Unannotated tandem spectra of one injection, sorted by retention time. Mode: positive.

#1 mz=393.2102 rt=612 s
ProductMz	Int.
149.027	8.1
157.106	7.7
167.037	9.9
203.182	8.6
254.882	7.9
335.303	6.7
391.192	6.4
391.246	8.2
391.331	7.9
393.208	100.0

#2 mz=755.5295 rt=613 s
ProductMz	Int.
285.128	10.9
301.124	13.2
329.157	13.7
441.278	15.5
513.300	21.2
710.381	43.4
711.379	59.4
712.383	42.7
713.382	18.1
755.524	100.0

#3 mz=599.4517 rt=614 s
ProductMz	Int.
122.095	8.0
157.119	9.2
226.950	17.1
285.337	7.5
317.205	8.6
327.945	8.0
596.374	27.7
596.595	7.8
597.380	11.4
599.447	100.0

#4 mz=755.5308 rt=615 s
ProductMz	Int.
301.120	7.5
329.154	8.9
513.304	11.7
514.303	8.7
709.391	9.8
710.382	30.2
711.379	54.9
712.385	37.0
713.388	9.3
755.528	100.0

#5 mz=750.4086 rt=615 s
ProductMz	Int.
197.079	3.1
693.341	5.7
695.348	3.2
709.381	100.0
710.384	53.2
711.379	55.5
712.382	23.9
713.385	5.0
746.849	3.5
750.408	3.4

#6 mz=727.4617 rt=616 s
ProductMz	Int.
162.945	10.0
215.132	11.3
226.949	16.0
297.174	11.9
320.867	11.1
592.798	12.3
597.476	9.8
657.369	15.8
722.472	10.0
727.463	100.0

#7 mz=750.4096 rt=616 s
ProductMz	Int.
226.948	2.5
654.320	2.9
693.348	5.2
694.357	3.9
709.379	100.0
710.383	60.9
711.379	67.9
712.382	21.3
713.382	8.6
750.405	3.7

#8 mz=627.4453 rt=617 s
ProductMz	Int.
149.096	6.2
150.126	7.4
226.952	6.4
311.221	6.5
413.269	7.0
491.237	6.6
624.386	6.9
625.395	11.3
625.443	7.7
627.441	100.0

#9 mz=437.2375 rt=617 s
ProductMz	Int.
111.042	8.2
165.012	8.2
173.085	7.7
205.998	7.7
213.070	7.5
253.889	7.3
399.369	8.3
434.287	8.9
435.290	7.5
437.234	100.0

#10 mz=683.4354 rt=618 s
ProductMz	Int.
200.956	9.6
287.182	11.8
296.076	10.0
345.921	9.2
388.850	9.2
441.245	10.8
630.319	9.4
681.488	14.8
681.569	9.6
683.432	100.0

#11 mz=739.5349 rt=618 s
ProductMz	Int.
174.912	11.2
226.958	16.9
231.088	10.4
265.965	15.6
335.124	11.4
463.071	12.1
469.917	14.4
522.645	9.3
528.792	9.7
739.529	100.0

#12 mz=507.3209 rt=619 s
ProductMz	Int.
254.285	23.6
256.267	24.2
258.277	18.3
282.310	25.0
421.220	15.6
492.552	32.5
505.320	17.8
505.358	15.6
505.507	16.1
507.323	100.0

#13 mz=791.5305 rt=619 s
ProductMz	Int.
226.953	26.1
265.959	13.6
362.929	22.0
453.320	14.3
497.346	16.6
508.542	16.4
556.873	16.1
709.373	33.2
727.461	16.6
791.528	100.0

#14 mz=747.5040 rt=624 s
ProductMz	Int.
226.960	2.2
693.349	9.0
694.353	2.4
709.377	100.0
709.526	2.1
710.382	38.3
711.378	26.0
747.506	7.7

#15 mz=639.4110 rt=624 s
ProductMz	Int.
158.959	8.6
159.106	10.5
226.954	12.3
265.964	12.3
355.733	8.9
364.938	9.8
569.313	8.9
608.888	11.3
637.461	20.6
639.409	100.0

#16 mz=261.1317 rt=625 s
ProductMz	Int.
137.108	3.4
199.140	4.1
257.242	3.7
259.079	5.4
259.109	10.7
259.146	5.9
259.285	3.9
261.130	100.0

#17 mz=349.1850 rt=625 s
ProductMz	Int.
156.989	4.6
160.139	4.3
272.937	4.6
309.026	5.1
331.251	5.0
347.164	16.1
349.183	100.0

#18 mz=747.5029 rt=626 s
ProductMz	Int.
693.345	4.2
694.360	2.7
709.379	100.0
710.383	38.4
711.377	30.7
712.373	2.5
747.500	5.2

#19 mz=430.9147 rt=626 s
ProductMz	Int.
110.136	9.7
158.962	43.7
226.950	100.0
227.955	11.3
320.864	15.1
415.251	12.9
428.286	14.9
429.242	9.5
429.315	28.6
429.374	17.1

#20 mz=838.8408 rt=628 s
ProductMz	Int.
158.962	19.0
226.950	100.0
265.958	15.1
294.938	20.5
362.925	13.4
430.912	15.7
441.291	13.6
498.911	18.6
566.880	15.3
702.857	26.7

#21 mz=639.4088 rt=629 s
ProductMz	Int.
142.058	9.0
158.963	11.4
229.147	8.0
362.930	7.8
364.937	7.7
513.283	11.1
569.310	19.4
572.332	7.7
582.874	8.2
639.410	100.0

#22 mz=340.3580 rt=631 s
ProductMz	Int.
189.122	4.0
273.105	5.2
279.181	4.3
286.097	4.2
298.303	4.4
301.011	4.1
301.173	4.2
338.261	4.1
338.348	12.1
340.355	100.0

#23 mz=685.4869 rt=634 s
ProductMz	Int.
158.966	3.7
226.946	4.0
239.096	3.7
397.208	4.1
419.217	4.1
597.365	4.6
621.468	7.3
682.472	5.8
683.433	41.5
685.486	100.0

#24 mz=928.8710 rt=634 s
ProductMz	Int.
158.964	19.0
226.948	19.8
388.853	29.6
441.298	22.0
442.293	12.6
508.583	23.5
509.580	16.6
510.563	100.0
511.561	45.2
925.500	13.0

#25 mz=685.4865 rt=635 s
ProductMz	Int.
111.042	4.8
271.081	6.8
485.313	4.7
566.277	4.8
681.139	4.9
682.326	6.5
682.394	6.2
683.327	7.2
683.434	40.0
685.483	100.0

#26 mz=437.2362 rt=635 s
ProductMz	Int.
158.975	9.2
184.889	9.6
198.980	10.8
214.252	11.0
229.147	13.7
252.873	8.8
253.884	11.0
273.063	11.7
404.376	8.8
437.238	100.0

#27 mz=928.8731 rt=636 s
ProductMz	Int.
226.949	13.3
320.870	11.5
441.298	15.2
508.583	44.7
509.582	27.5
510.558	100.0
511.561	29.3
512.565	13.5
514.564	9.9
796.766	12.7

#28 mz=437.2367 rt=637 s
ProductMz	Int.
184.889	18.7
241.201	10.0
301.215	9.6
302.986	9.3
315.149	14.3
421.400	9.3
434.244	9.1
434.469	9.1
435.222	9.5
437.235	100.0

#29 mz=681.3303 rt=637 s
ProductMz	Int.
171.145	22.3
226.948	57.6
255.236	18.0
549.283	18.0
550.310	26.6
593.276	48.6
594.282	31.3
677.498	44.2
678.153	21.2
681.325	100.0

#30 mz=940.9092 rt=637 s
ProductMz	Int.
158.961	6.9
226.948	16.5
401.934	8.0
438.503	6.5
465.434	6.2
522.594	100.0
523.603	21.9
524.610	7.7
634.860	6.7
868.583	6.4

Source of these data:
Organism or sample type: Cyanobacteria
MS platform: maXis
Preparation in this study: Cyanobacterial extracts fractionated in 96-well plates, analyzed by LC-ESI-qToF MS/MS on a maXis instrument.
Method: LC-ESI-qToF MS/MS, maXis
Dataset: Cyanobacteria
MassIVE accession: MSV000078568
